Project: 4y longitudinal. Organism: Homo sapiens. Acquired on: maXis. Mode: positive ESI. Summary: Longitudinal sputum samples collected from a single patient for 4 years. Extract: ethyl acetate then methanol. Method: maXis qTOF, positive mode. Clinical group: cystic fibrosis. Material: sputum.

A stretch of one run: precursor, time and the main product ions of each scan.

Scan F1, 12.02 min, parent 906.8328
# m/z,intensidade
226.9545,78.47
265.9618,23.44
362.9275,91.85
430.9185,100.00
452.4792,25.88
469.9251,22.34
498.9062,40.06
566.8914,48.51
648.5460,22.89
703.9158,19.08

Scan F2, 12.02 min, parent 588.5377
# m/z,intensidade
136.1099,33.86
199.1671,13.13
200.9480,13.13
226.9508,29.27
253.1154,13.60
265.9553,12.90
298.9233,13.83
385.1867,13.83
549.4225,13.83
588.5375,100.00

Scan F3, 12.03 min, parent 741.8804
# m/z,intensidade
184.0762,28.27
200.9499,51.32
226.9550,100.00
227.9617,25.22
242.9202,35.23
265.9662,74.80
381.0031,25.22
401.9426,55.22
404.9206,41.31
680.4695,25.66

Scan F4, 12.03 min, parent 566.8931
# m/z,intensidade
158.9641,32.18
226.9527,100.00
227.9570,12.29
228.9540,4.75
252.2641,4.04
264.2697,14.09
265.2687,5.35
294.9383,4.48

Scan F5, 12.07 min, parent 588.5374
# m/z,intensidade
164.1389,13.56
226.9543,23.73
247.0570,14.28
338.9491,17.92
359.2009,13.32
386.1873,15.73
406.8928,14.28
425.2285,15.01
544.3170,14.53
588.5367,100.00

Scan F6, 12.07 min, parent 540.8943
# m/z,intensidade
129.9877,29.47
135.0038,79.93
158.9633,17.55
197.9746,34.47
200.9545,100.00
226.9541,30.40
283.3214,17.24
356.0658,22.57
424.8633,18.18
538.5949,16.61

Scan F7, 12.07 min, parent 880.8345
# m/z,intensidade
158.9610,70.85
226.9540,100.00
336.9357,79.15
362.9259,55.96
430.9219,60.11
469.9377,76.81
474.9541,60.69
498.9052,44.04
537.9337,48.80
541.9252,43.46

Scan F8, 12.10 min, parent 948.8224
# m/z,intensidade
158.9669,42.99
174.9410,28.05
226.9522,100.00
352.1821,28.96
362.9299,28.96
472.9029,56.10
474.9410,28.96
540.8921,33.94
605.9061,32.57
608.8848,38.45

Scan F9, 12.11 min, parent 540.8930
# m/z,intensidade
135.0033,76.86
197.9720,34.38
200.9525,100.00
226.2611,22.46
226.9546,52.98
239.9669,23.16
265.9623,22.46
283.2879,26.32
510.8593,23.86
537.8406,21.40

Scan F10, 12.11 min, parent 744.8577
# m/z,intensidade
226.9524,100.00
336.9287,62.35
338.9711,33.64
401.9478,32.74
404.9161,80.27
406.9555,37.23
472.9004,93.70
540.8951,36.77
608.8776,29.15
610.9381,33.64

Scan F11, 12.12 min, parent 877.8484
# m/z,intensidade
158.9640,31.37
226.9532,100.00
270.9734,29.42
336.9280,48.05
362.9310,45.58
404.9117,37.74
430.9200,63.23
469.9267,40.19
472.9094,99.51
605.9083,37.26

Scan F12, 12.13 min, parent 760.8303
# m/z,intensidade
184.0741,22.83
226.9550,100.00
265.9715,22.83
268.9399,19.62
295.1400,20.90
336.9212,21.55
353.0902,20.25
362.9312,28.93
489.8854,24.12
641.8528,19.29

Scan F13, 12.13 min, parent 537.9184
# m/z,intensidade
129.9867,54.88
158.9631,55.22
181.0826,22.22
200.9518,100.00
226.9556,24.66
255.2858,18.05
265.9658,21.53
343.1353,23.61
450.5002,19.79
498.5017,20.14

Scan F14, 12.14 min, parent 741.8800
# m/z,intensidade
158.9652,49.78
183.0941,39.45
184.0725,85.21
200.9555,47.53
226.9523,100.00
265.9661,88.77
336.9291,57.42
401.9453,51.12
675.6010,42.60
682.5217,37.67

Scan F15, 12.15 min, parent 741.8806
# m/z,intensidade
184.0705,92.87
200.9516,100.00
226.9521,88.57
265.9596,67.63
336.9284,92.38
362.9256,40.48
401.9358,43.80
404.9227,57.13
472.9089,46.19
739.7961,33.81

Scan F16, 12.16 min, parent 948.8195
# m/z,intensidade
158.9640,53.61
226.9558,100.00
362.9333,43.58
430.9183,59.23
431.9236,51.42
472.9039,55.32
540.9039,62.01
542.9033,51.42
608.8798,78.22
932.8151,38.55

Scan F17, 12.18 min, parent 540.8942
# m/z,intensidade
129.9877,24.44
135.0023,43.70
158.9628,31.86
197.9724,21.48
200.9533,100.00
226.9559,21.11
265.9639,21.48
270.9737,21.85
282.3106,22.60
538.6002,29.64

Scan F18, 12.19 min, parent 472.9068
# m/z,intensidade
130.9950,35.74
132.9888,27.37
135.0042,91.06
135.0578,28.49
158.9618,55.86
197.0020,33.52
200.9499,100.00
330.9035,29.05
459.2098,27.93
470.4775,26.25

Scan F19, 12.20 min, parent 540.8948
# m/z,intensidade
129.9904,11.98
135.0039,30.57
158.9663,19.42
200.9523,100.00
240.2013,12.60
254.2788,19.21
265.9663,17.15
272.0986,14.26
538.4942,17.77
538.5849,11.98

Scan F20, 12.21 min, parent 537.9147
# m/z,intensidade
129.9867,50.15
150.9791,19.93
158.9641,59.13
197.9881,21.92
199.0997,18.93
200.9551,100.00
226.9548,55.13
282.2887,26.25
300.9016,20.59
526.8250,20.94

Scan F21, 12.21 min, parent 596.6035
# m/z,intensidade
120.9890,23.99
145.0209,24.79
158.9600,53.27
200.9580,42.68
216.9177,27.25
226.9530,96.34
283.2651,52.44
340.3588,77.25
593.2460,23.99
596.6022,100.00

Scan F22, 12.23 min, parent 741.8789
# m/z,intensidade
158.9642,38.38
184.0728,84.08
200.9528,78.37
226.9529,100.00
265.9637,56.74
333.9577,44.48
336.9306,61.62
362.9273,44.48
401.9410,35.50
650.8728,38.77

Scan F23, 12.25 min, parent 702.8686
# m/z,intensidade
158.9651,11.63
226.9532,100.00
228.9590,6.07
239.9608,4.47
294.9370,10.37
339.2904,4.47
362.9295,23.21
430.9128,10.26

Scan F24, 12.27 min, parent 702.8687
# m/z,intensidade
150.1244,6.56
158.9659,13.98
184.0837,4.76
226.9524,100.00
227.9574,5.63
294.9417,18.62
313.0883,4.39
362.9310,18.05
430.9153,10.21
498.8908,5.51

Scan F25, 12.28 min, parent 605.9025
# m/z,intensidade
129.9863,25.24
158.9624,31.86
197.9753,23.02
200.9537,100.00
226.9541,31.86
249.1887,21.45
265.9632,61.52
336.3745,20.51
336.9231,47.31
602.5651,21.13

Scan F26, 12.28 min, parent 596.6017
# m/z,intensidade
197.9724,36.16
226.2611,29.47
226.9547,77.69
283.2745,41.97
313.3368,38.40
340.3600,39.72
340.3869,33.94
352.8995,33.03
465.3416,30.35
596.6022,100.00

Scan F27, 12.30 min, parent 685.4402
# m/z,intensidade
90.9829,21.51
129.9856,25.49
200.9529,21.91
216.9250,24.30
226.9543,29.49
272.1249,22.31
276.9393,25.90
296.0468,30.69
420.9669,26.29
685.4325,100.00

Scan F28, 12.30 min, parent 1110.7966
# m/z,intensidade
225.8960,44.43
226.9522,100.00
362.9270,66.06
430.9164,79.54
498.9039,51.46
566.8950,71.92
634.8746,47.36
702.8766,91.80
770.8550,42.70
838.8536,67.82

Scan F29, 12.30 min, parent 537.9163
# m/z,intensidade
129.9893,81.88
130.9972,18.40
158.9635,31.45
174.9594,15.72
197.9778,19.29
200.9544,100.00
226.9494,42.14
268.2973,18.10
271.3113,15.72
282.2748,25.81

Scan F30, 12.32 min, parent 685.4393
# m/z,intensidade
158.9621,31.71
216.9200,24.85
218.9184,19.43
226.9513,64.84
242.9233,17.14
294.9520,16.58
298.9302,19.43
451.8867,16.58
514.8976,18.57
685.4436,100.00

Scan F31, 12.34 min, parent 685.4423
# m/z,intensidade
200.9603,23.72
216.9323,22.13
226.9548,38.75
336.9279,31.23
416.9666,22.13
434.8984,29.25
619.5349,24.11
682.5581,22.53
683.4475,22.92
685.4445,100.00

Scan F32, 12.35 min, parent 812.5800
# m/z,intensidade
150.1285,100.00
200.9548,23.01
226.9539,27.49
266.9693,18.71
336.9321,35.11
362.9308,20.03
401.9396,20.36
430.9181,15.89
469.9300,16.39
472.9045,18.37

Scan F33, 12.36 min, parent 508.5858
# m/z,intensidade
130.9927,5.41
197.9780,5.26
226.9532,8.12
239.9669,5.18
254.2859,7.88
401.9859,4.86
451.8825,4.86
462.8078,4.86
491.3705,4.94
508.5860,100.00

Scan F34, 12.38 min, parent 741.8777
# m/z,intensidade
226.9540,75.39
265.9649,52.88
336.9237,51.86
381.2974,61.77
401.9420,47.12
404.9265,72.27
430.9193,48.68
469.9348,86.91
472.9069,100.00
540.8994,57.08

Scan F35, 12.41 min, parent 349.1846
# m/z,intensidade
135.0023,25.00
194.0105,20.00
211.1181,22.22
240.0532,23.33
264.0988,13.89
304.1729,23.33
328.0244,10.55
333.1483,39.99
347.2618,27.78
349.1840,100.00

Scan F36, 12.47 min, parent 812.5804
# m/z,intensidade
150.1277,100.00
158.9642,10.70
184.0727,14.14
200.9577,10.04
226.9531,22.60
265.9699,11.76
336.9298,21.67
362.9213,11.89
401.9401,16.52
404.9190,10.30

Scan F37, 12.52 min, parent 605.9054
# m/z,intensidade
129.9853,24.57
132.9658,12.04
158.9610,17.20
200.9527,100.00
226.9546,31.45
227.0821,14.99
232.0666,12.29
265.9633,39.79
336.9345,28.49
365.1510,13.51

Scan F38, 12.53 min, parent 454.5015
# m/z,intensidade
198.2204,23.51
202.2168,17.16
226.2559,31.71
254.2872,13.99
258.2827,13.06
282.3240,18.29
286.3039,12.88
324.3760,12.50
436.4925,29.66
454.5012,100.00

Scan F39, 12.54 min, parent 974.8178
# m/z,intensidade
226.9548,30.52
264.2732,24.71
270.9771,15.11
430.9194,38.82
566.9038,35.18
630.6206,100.00
631.6260,28.49
632.6395,18.60
634.8859,19.91
954.7324,15.99

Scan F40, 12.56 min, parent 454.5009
# m/z,intensidade
198.2245,8.29
226.2579,17.98
230.2502,17.98
254.2869,30.62
255.2877,14.28
258.2788,11.22
286.3140,7.53
436.4954,26.90
437.4974,10.21
454.5012,100.00

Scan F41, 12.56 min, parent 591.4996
# m/z,intensidade
129.9901,27.69
158.9648,31.71
173.0802,15.05
216.9206,17.47
226.9541,20.43
335.2512,19.36
376.3403,16.13
504.5677,14.51
589.4020,15.59
591.4982,100.00

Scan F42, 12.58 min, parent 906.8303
# m/z,intensidade
134.9976,10.64
226.9539,73.93
294.9486,12.41
362.9295,30.32
430.9164,100.00
467.2239,11.52
498.9036,66.85
566.8949,21.09
570.8768,12.59
904.7287,10.11

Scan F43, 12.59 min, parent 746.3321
# m/z,intensidade
183.0897,89.60
184.0738,60.99
200.9521,66.55
226.9509,100.00
270.9859,37.92
309.1707,25.66
336.9280,37.18
404.9143,41.26
540.8865,26.39
605.5585,37.92

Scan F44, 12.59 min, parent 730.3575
# m/z,intensidade
158.9686,25.46
226.9550,50.93
337.2783,44.95
430.9176,38.21
566.9226,22.85
590.8054,26.59
591.5029,28.10
592.4948,35.96
686.4407,26.59
730.3594,100.00

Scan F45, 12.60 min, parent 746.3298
# m/z,intensidade
122.1058,46.20
136.0100,36.27
200.9532,53.80
336.9355,100.00
406.9490,50.90
472.9041,76.02
475.9671,38.01
540.9025,49.70
605.5569,75.42
608.8822,45.04

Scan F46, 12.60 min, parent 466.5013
# m/z,intensidade
122.0992,16.56
129.9924,14.06
158.9635,17.50
226.9490,20.00
242.2491,30.93
270.0115,16.56
270.2797,21.25
292.1525,11.88
464.2775,14.38
466.5004,100.00

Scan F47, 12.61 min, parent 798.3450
# m/z,intensidade
136.1122,100.00
158.9637,70.02
181.0933,46.00
184.0771,47.34
226.9521,55.32
333.9552,70.65
420.9033,44.68
430.9168,61.33
731.3535,53.32
795.8113,42.68

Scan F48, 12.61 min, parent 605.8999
# m/z,intensidade
123.0489,22.18
129.9882,54.25
158.9653,36.96
200.9531,100.00
226.9521,50.34
238.9229,20.07
265.9624,66.55
268.9366,22.53
336.9386,36.62
603.3959,21.83

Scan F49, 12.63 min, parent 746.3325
# m/z,intensidade
164.0044,35.50
183.0947,72.31
184.0717,67.09
200.9523,33.89
226.9525,93.51
336.9277,100.00
362.9326,32.91
404.9141,52.10
430.9133,24.43
605.5580,24.43

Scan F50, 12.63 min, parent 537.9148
# m/z,intensidade
129.9885,100.00
197.9744,27.39
200.9554,68.26
209.0757,28.37
226.9466,68.75
265.9599,96.14
266.9689,24.52
350.3804,24.52
506.8592,25.00
535.3265,30.30

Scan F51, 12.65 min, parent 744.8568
# m/z,intensidade
226.9507,78.03
336.9308,59.33
401.9426,39.55
404.9175,64.11
430.9245,32.96
469.9332,32.96
472.9080,100.00
540.8897,49.80
605.5429,50.54
650.8643,28.56

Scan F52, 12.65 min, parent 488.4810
# m/z,intensidade
123.0356,38.82
140.9591,58.54
150.1707,36.84
158.9635,100.00
216.9529,36.84
217.0848,40.14
283.1171,44.73
298.9190,58.54
312.8784,41.46
421.2324,42.11

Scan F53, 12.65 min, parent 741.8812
# m/z,intensidade
134.9560,31.13
183.0885,26.73
184.0790,29.66
216.9228,30.03
226.9550,100.00
265.9633,53.47
336.9302,91.55
362.9319,47.24
401.9246,22.71
739.6144,45.04

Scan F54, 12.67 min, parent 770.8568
# m/z,intensidade
158.9627,8.39
164.0113,10.20
184.0720,12.79
226.9539,100.00
228.9604,13.31
294.9437,12.62
362.9298,54.54
430.9181,28.52
431.9194,10.89
498.9037,8.56

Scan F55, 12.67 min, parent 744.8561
# m/z,intensidade
183.0887,87.21
184.0721,60.55
200.9512,100.00
226.9547,47.75
242.9210,39.84
265.9655,68.41
336.9263,77.83
381.2978,30.44
404.9217,65.77
605.5544,30.08

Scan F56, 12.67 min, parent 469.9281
# m/z,intensidade
129.9892,100.00
130.9904,27.81
132.9865,25.85
137.0588,27.81
237.9641,21.46
238.9137,20.48
266.1533,23.90
329.1753,24.88
391.2254,21.95
424.3096,21.46

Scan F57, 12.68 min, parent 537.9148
# m/z,intensidade
128.9575,41.02
129.9872,92.29
135.0000,37.82
158.9617,100.00
200.9542,83.98
214.9670,38.45
226.9570,64.75
265.9630,69.24
351.3982,35.25
536.3323,41.02

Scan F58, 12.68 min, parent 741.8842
# m/z,intensidade
158.9650,26.17
178.0238,20.29
184.0728,32.35
200.9537,72.95
226.9512,100.00
265.9641,54.69
336.9299,57.96
404.9040,32.35
430.9160,29.42
605.5573,19.41

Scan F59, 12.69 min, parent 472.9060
# m/z,intensidade
132.9888,24.02
135.0058,27.08
150.1244,28.39
197.9753,35.38
200.9511,100.00
202.9939,24.45
207.1492,33.18
311.3055,29.69
470.2746,30.13
471.3318,38.87

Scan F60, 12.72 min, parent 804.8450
# m/z,intensidade
158.9607,45.09
226.9519,99.17
258.9557,45.90
430.9169,100.00
447.9060,52.44
540.8942,52.44
747.9067,45.09
801.3511,51.66
802.2302,52.44
802.5943,59.03

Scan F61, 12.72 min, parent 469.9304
# m/z,intensidade
129.9889,100.00
130.0128,23.28
158.9671,62.50
200.9521,44.38
201.0732,23.28
235.1419,25.85
244.8908,25.85
265.9595,33.62
467.3186,25.00
467.5509,27.15

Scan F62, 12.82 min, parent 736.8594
# m/z,intensidade
158.9626,32.06
159.9864,25.49
226.9535,100.00
243.9324,23.17
265.9715,22.40
294.9432,23.94
362.9248,45.56
381.2944,34.38
430.9129,46.34
468.0029,22.40

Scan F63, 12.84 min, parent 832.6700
# m/z,intensidade
158.9689,21.81
159.9713,21.81
226.9526,60.40
276.9260,21.47
362.9299,23.16
422.8918,21.81
430.9150,26.86
491.1175,23.16
570.8625,20.47
832.6668,100.00

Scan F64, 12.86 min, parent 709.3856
# m/z,intensidade
90.9848,44.12
103.0121,42.65
226.9528,77.20
251.1309,44.12
336.9295,54.39
362.9215,72.07
577.2426,47.07
643.5233,61.77
703.0079,43.38
709.3920,100.00

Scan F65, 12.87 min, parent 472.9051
# m/z,intensidade
129.9875,100.00
132.9876,27.32
135.0031,79.88
135.0254,34.55
200.9526,91.26
233.0834,37.62
240.9174,41.24
339.1653,24.23
457.2799,27.83
471.2332,25.78

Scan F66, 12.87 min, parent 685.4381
# m/z,intensidade
189.1650,27.15
226.9560,47.51
381.1418,25.37
383.1267,24.65
384.1484,24.65
437.2007,27.49
617.5119,24.28
617.5291,28.93
683.4268,60.01
685.4394,100.00

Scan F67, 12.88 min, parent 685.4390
# m/z,intensidade
147.1189,24.69
158.9610,34.42
226.9539,35.62
265.9643,52.64
340.2951,27.12
381.1436,39.67
617.5245,41.70
682.4259,37.65
683.4258,58.69
685.4360,100.00

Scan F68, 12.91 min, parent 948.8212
# m/z,intensidade
226.9549,100.00
227.9557,48.12
289.1633,38.38
336.9276,37.30
381.1896,35.13
469.9206,41.63
472.9077,36.21
473.9113,42.16
498.9039,51.90
591.4988,35.13

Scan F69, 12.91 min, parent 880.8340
# m/z,intensidade
218.1137,23.51
226.9530,100.00
362.9264,33.54
404.9281,29.15
430.9161,37.30
566.8914,39.50
608.8886,27.59
676.8777,24.77
741.8807,28.22
744.8417,29.79

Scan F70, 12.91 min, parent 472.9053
# m/z,intensidade
116.0578,30.88
129.9904,35.60
135.0041,40.84
137.0588,30.37
150.1293,31.93
158.9651,29.83
200.9553,100.00
226.9532,29.32
239.9608,29.83
371.2382,46.61

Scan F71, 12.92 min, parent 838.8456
# m/z,intensidade
226.9527,61.04
227.9684,7.38
294.9380,24.01
362.9283,52.15
430.9171,100.00
431.9194,8.37
432.9137,7.97
498.9052,15.84
566.8947,7.87
772.5290,8.27

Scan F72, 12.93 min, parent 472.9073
# m/z,intensidade
123.0423,50.44
130.9813,45.39
135.0059,95.80
158.9666,41.19
200.9551,100.00
219.2100,40.33
226.9567,52.10
239.9700,57.13
415.2453,46.22
471.3385,63.87

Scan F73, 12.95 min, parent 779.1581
# m/z,intensidade
158.9660,26.86
175.0358,24.26
226.9535,100.00
362.9288,33.20
387.2832,22.39
437.1841,24.26
466.3167,25.37
643.5211,23.88
710.4732,27.61
779.1630,67.53

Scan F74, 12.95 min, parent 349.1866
# m/z,intensidade
147.1159,32.18
219.0480,21.74
267.2486,21.30
291.2347,20.87
292.2206,13.48
293.1296,30.00
305.1595,26.95
324.1754,19.13
347.2099,4.35
349.1880,100.00

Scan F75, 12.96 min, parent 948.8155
# m/z,intensidade
150.1342,39.99
226.9538,100.00
244.9312,41.28
333.9588,45.80
430.9210,50.98
498.9017,41.28
537.9174,41.94
605.9033,61.28
676.8674,52.88
812.8351,61.91

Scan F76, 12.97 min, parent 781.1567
# m/z,intensidade
126.9740,34.86
158.9654,57.08
226.9531,90.94
304.9752,36.38
336.9342,39.39
389.3123,42.95
721.5206,33.34
779.1645,100.00
779.5020,47.99
781.1582,89.91

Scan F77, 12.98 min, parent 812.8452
# m/z,intensidade
150.1302,100.00
158.9671,19.93
226.9564,47.27
265.9669,18.01
294.9366,14.79
537.9229,16.39
540.8947,18.01
605.9039,13.02
608.8891,21.39
792.6570,13.66

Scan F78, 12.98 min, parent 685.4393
# m/z,intensidade
150.1377,29.22
158.9626,25.51
216.9211,27.56
226.9507,44.85
329.2547,40.33
336.9211,39.09
392.9357,27.98
436.9053,30.03
465.2300,26.34
685.4374,100.00

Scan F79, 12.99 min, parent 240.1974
# m/z,intensidade
106.0643,42.02
125.0961,40.33
128.1091,27.73
166.1209,53.76
210.1187,28.56
222.1873,34.45
223.1317,32.76
224.1287,100.00

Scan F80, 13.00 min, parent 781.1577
# m/z,intensidade
200.9534,31.88
226.9523,100.00
336.9295,32.76
339.2899,32.76
362.9209,42.24
362.9458,33.62
389.2978,28.44
463.2703,29.32
779.1586,28.44
781.1467,32.76

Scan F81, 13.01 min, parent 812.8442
# m/z,intensidade
150.1290,100.00
226.9540,47.14
404.9091,16.24
469.9238,18.14
472.8963,27.98
540.8946,18.99
542.9337,18.31
566.8989,13.12
608.8622,14.33
608.8969,20.20

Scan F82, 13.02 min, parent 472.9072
# m/z,intensidade
107.9596,38.53
129.9901,35.82
135.0040,34.45
158.9635,35.13
174.9515,39.87
200.9519,100.00
208.9405,37.16
310.9228,37.16
339.1580,34.45
470.4775,39.87

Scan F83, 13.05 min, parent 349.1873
# m/z,intensidade
142.9575,34.42
143.9539,28.69
218.0359,37.70
261.1445,39.36
266.0981,34.42
309.1637,52.44
349.1830,100.00

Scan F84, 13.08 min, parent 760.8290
# m/z,intensidade
158.9646,45.46
200.9547,23.38
216.9246,24.41
218.9338,22.08
226.9523,100.00
336.9295,19.23
352.9033,27.54
362.9277,56.88
420.8877,21.81
430.9196,25.20

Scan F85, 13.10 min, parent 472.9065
# m/z,intensidade
132.9875,23.24
135.0041,100.00
158.9660,23.24
172.1175,22.41
200.9530,97.95
201.9546,22.83
272.9233,26.15
325.0610,23.24
337.1013,22.41
471.3326,25.32

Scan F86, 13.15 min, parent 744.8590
# m/z,intensidade
226.9543,50.00
336.9280,64.01
362.9281,39.36
404.9130,51.51
430.9280,21.64
472.9043,100.00
540.8965,59.72
566.8985,23.32
605.5575,53.17
606.5538,23.13

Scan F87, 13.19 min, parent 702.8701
# m/z,intensidade
158.9639,10.34
184.0747,8.50
226.9529,100.00
294.9399,11.10
362.9303,31.67
363.9290,6.15
430.9172,14.87
498.9009,4.05

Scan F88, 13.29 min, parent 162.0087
# m/z,intensidade
115.0551,46.90
120.0831,41.38
129.9379,39.99
132.0860,39.31
132.9268,44.82
135.1079,100.00
136.9424,54.49
136.9703,43.46
140.9635,68.95
147.1062,42.07

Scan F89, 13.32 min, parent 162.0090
# m/z,intensidade
97.9965,28.66
104.9501,33.72
123.9668,32.59
134.1003,28.66
135.1060,100.00
140.9614,30.35
143.0789,32.03
148.1151,30.35
149.1166,29.79
156.9727,32.59

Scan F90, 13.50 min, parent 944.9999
# m/z,intensidade
292.1049,55.56
705.5801,100.00
726.2084,84.12
763.6309,76.20
774.6421,73.00
782.6835,65.08
811.7225,87.27
819.1617,90.48
821.1224,66.68
853.1308,76.20

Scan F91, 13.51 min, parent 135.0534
# m/z,intensidade
97.9571,100.00
99.9905,40.55
104.0489,39.99
115.9700,33.52
118.9320,37.30
119.0789,37.30
121.0878,84.33
124.0177,32.98
124.9728,34.06
125.0594,35.13

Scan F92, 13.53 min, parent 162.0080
# m/z,intensidade
101.9523,52.20
105.0052,45.65
120.9526,52.20
121.0284,47.09
131.0565,44.92
133.9806,55.81
134.0999,80.42
135.1051,100.00
139.9609,50.73
142.9855,49.27

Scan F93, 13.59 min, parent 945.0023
# m/z,intensidade
227.1901,63.82
374.2083,60.61
735.6945,71.26
755.3873,45.73
797.6202,46.79
822.6229,41.49
834.6306,43.59
839.6864,63.82
852.6600,42.56
945.0079,100.00

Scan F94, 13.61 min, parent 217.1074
# m/z,intensidade
136.9354,56.05
146.9166,100.00
153.9723,53.47
164.9277,54.30
170.9612,62.94
182.9352,62.06
184.9488,58.64
191.9398,54.30
192.9475,76.71
200.9435,56.05

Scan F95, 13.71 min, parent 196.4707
# m/z,intensidade
101.9503,26.68
125.0082,27.10
129.0207,38.26
134.9428,39.45
138.9532,90.82
149.9464,24.30
152.9524,33.47
156.9630,90.43
161.9585,24.71
174.9732,100.00

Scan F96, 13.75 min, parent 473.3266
# m/z,intensidade
353.8236,58.35
361.3579,78.71
364.8849,59.28
368.8684,61.13
385.1945,76.86
385.8393,55.57
402.8483,61.13
412.8600,54.64
426.8922,62.06
473.3234,100.00

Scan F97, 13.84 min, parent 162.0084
# m/z,intensidade
97.9604,64.21
104.0104,66.06
106.9660,56.88
115.9700,61.47
124.9726,70.65
133.9842,52.29
134.9421,100.00
135.1025,89.01
141.9551,54.15
142.9861,100.00

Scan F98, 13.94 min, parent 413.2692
# m/z,intensidade
294.9007,83.89
310.9197,79.05
311.8465,64.50
332.8676,64.50
334.8683,59.67
350.8842,62.89
368.9008,95.17
370.8872,64.50
372.8781,100.00
374.3700,59.67
